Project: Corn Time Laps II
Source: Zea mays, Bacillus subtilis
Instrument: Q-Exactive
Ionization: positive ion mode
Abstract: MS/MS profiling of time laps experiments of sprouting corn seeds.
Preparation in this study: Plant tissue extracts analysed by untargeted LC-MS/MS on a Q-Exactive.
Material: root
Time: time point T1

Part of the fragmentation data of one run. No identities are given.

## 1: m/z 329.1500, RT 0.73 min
peaks:
  126.091: 15
  150.089: 4
  171.795: 4
  329.148: 100

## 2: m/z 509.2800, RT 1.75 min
peaks:
  84.080: 7
  155.117: 12
  267.065: 13
  271.823: 6
  281.081: 12
  362.400: 6
  449.380: 6
  509.275: 100

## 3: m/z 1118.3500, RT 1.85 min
peaks:
  106.947: 6
  166.050: 6
  194.045: 11
  196.061: 45
  201.118: 7
  204.909: 6
  212.056: 7
  224.055: 100
  227.265: 6
  242.066: 59
  291.892: 7
  332.091: 6
  355.359: 6
  364.756: 7
  385.780: 6
  527.041: 6
  527.133: 7
  865.568: 7

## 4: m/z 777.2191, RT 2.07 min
peaks:
  110.060: 5
  123.044: 5
  137.047: 5
  138.055: 5
  153.054: 5
  166.050: 83
  181.037: 11
  194.045: 100
  196.060: 57
  212.055: 37
  224.055: 93
  242.066: 21

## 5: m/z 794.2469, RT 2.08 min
peaks:
  153.054: 5
  166.050: 14
  181.037: 10
  194.045: 18
  196.060: 59
  212.055: 12
  224.055: 100
  242.066: 53

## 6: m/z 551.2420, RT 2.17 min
peaks:
  95.049: 3
  123.044: 4
  138.055: 3
  166.050: 100
  167.054: 45
  194.045: 13
  195.048: 9
  493.282: 12
  515.263: 61

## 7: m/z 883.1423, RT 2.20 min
peaks:
  84.960: 100
  102.970: 19
  120.981: 11
  185.012: 3
  194.013: 14
  212.023: 10
  214.015: 10
  222.991: 7
  224.023: 24
  240.018: 45
  241.002: 10
  242.034: 13
  258.028: 37
  268.013: 9
  277.996: 22
  296.007: 22

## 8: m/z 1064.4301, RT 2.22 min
peaks:
  91.926: 6
  96.019: 5
  112.013: 6
  113.021: 8
  141.052: 6
  169.047: 10
  185.042: 17
  201.037: 21
  202.044: 6
  287.075: 7
  319.102: 5
  331.098: 8
  347.094: 60
  365.106: 15
  393.100: 34
  515.262: 57
  541.139: 100
  572.157: 21

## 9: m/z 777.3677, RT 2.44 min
peaks:
  110.060: 3
  122.060: 3
  123.044: 4
  147.044: 9
  166.050: 100
  167.053: 34
  168.055: 13
  194.045: 19
  195.049: 9
  226.071: 6
  777.370: 5

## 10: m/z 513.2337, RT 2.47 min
peaks:
  82.081: 3
  83.049: 4
  91.926: 4
  169.084: 7
  205.059: 4
  227.125: 25
  307.196: 4
  374.804: 4
  389.216: 37
  428.813: 4
  431.262: 76
  513.234: 100

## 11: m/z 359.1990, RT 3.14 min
peaks:
  121.065: 20
  145.028: 18
  177.055: 100
  177.087: 9
  207.099: 4
  314.138: 53

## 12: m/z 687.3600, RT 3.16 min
peaks:
  162.102: 6
  266.090: 8
  343.209: 22
  401.250: 7
  522.276: 8
  563.340: 41
  605.386: 100
  687.359: 82

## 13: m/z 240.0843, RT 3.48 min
peaks:
  87.044: 80
  158.081: 31
  172.097: 100
  180.063: 7
  240.084: 20

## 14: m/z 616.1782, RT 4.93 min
peaks:
  89.922: 2
  125.109: 2
  302.670: 2
  498.148: 14
  557.164: 47
  616.177: 100

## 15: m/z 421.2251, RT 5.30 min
peaks:
  78.097: 1
  80.948: 1
  146.981: 10
  203.045: 2
  221.055: 3
  224.054: 1
  283.152: 1
  321.143: 11
  421.222: 100

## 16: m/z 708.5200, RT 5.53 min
peaks:
  184.073: 12
  327.078: 9
  383.141: 21
  439.204: 52
  495.266: 100
  551.328: 57
  607.390: 56
  663.452: 42

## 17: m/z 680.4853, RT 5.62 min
peaks:
  327.078: 13
  383.139: 37
  439.203: 64
  495.266: 100
  551.328: 63
  607.391: 72
  663.453: 43

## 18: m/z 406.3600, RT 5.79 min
peaks:
  154.890: 3
  236.104: 3
  283.263: 100
  360.324: 30

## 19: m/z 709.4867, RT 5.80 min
peaks:
  95.086: 7
  134.982: 80
  142.127: 6
  150.932: 7
  236.851: 6
  291.733: 6
  340.841: 7
  440.207: 10
  450.530: 7
  495.262: 7
  496.268: 11
  552.332: 10
  575.501: 25
  597.485: 100
  608.396: 8
  649.147: 7
  664.451: 10

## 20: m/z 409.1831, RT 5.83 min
peaks:
  89.042: 3
  116.053: 75
  172.115: 100
  204.087: 21
  391.356: 4

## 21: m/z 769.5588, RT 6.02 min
peaks:
  195.003: 12
  242.154: 27
  243.139: 5
  260.163: 18
  261.146: 4
  270.149: 26
  272.164: 5
  288.159: 43
  306.169: 31
  316.152: 23
  334.165: 88
  352.176: 100
  352.219: 3
  408.238: 32
  446.854: 3
  645.718: 4
  679.650: 4
  750.944: 4

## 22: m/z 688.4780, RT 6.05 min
peaks:
  102.046: 3
  137.968: 3
  139.168: 3
  216.139: 4
  253.107: 15
  262.144: 7
  279.738: 3
  290.137: 4
  308.148: 12
  386.458: 3
  516.326: 13
  572.380: 4
  628.456: 17
  688.474: 100

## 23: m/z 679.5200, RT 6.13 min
peaks:
  175.995: 4
  222.763: 4
  367.246: 23
  423.271: 17
  679.512: 100

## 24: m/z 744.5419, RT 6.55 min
peaks:
  216.138: 7
  244.131: 5
  295.007: 5
  308.149: 10
  397.383: 9
  447.940: 6
  572.391: 10
  684.515: 22
  744.538: 100

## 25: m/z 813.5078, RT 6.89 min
peaks:
  104.992: 4
  116.992: 3
  160.981: 5
  221.003: 4
  279.043: 4
  301.210: 5
  533.271: 14
  539.257: 3
  557.268: 24
  795.492: 4
  813.508: 100

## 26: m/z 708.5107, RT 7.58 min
peaks:
  327.078: 12
  383.141: 26
  439.203: 56
  495.266: 100
  496.268: 3
  497.272: 4
  551.328: 58
  607.391: 68
  609.398: 4
  663.454: 52
  665.459: 3

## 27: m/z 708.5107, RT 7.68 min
peaks:
  327.077: 10
  383.140: 26
  439.203: 48
  495.265: 100
  551.328: 57
  607.391: 60
  663.453: 40
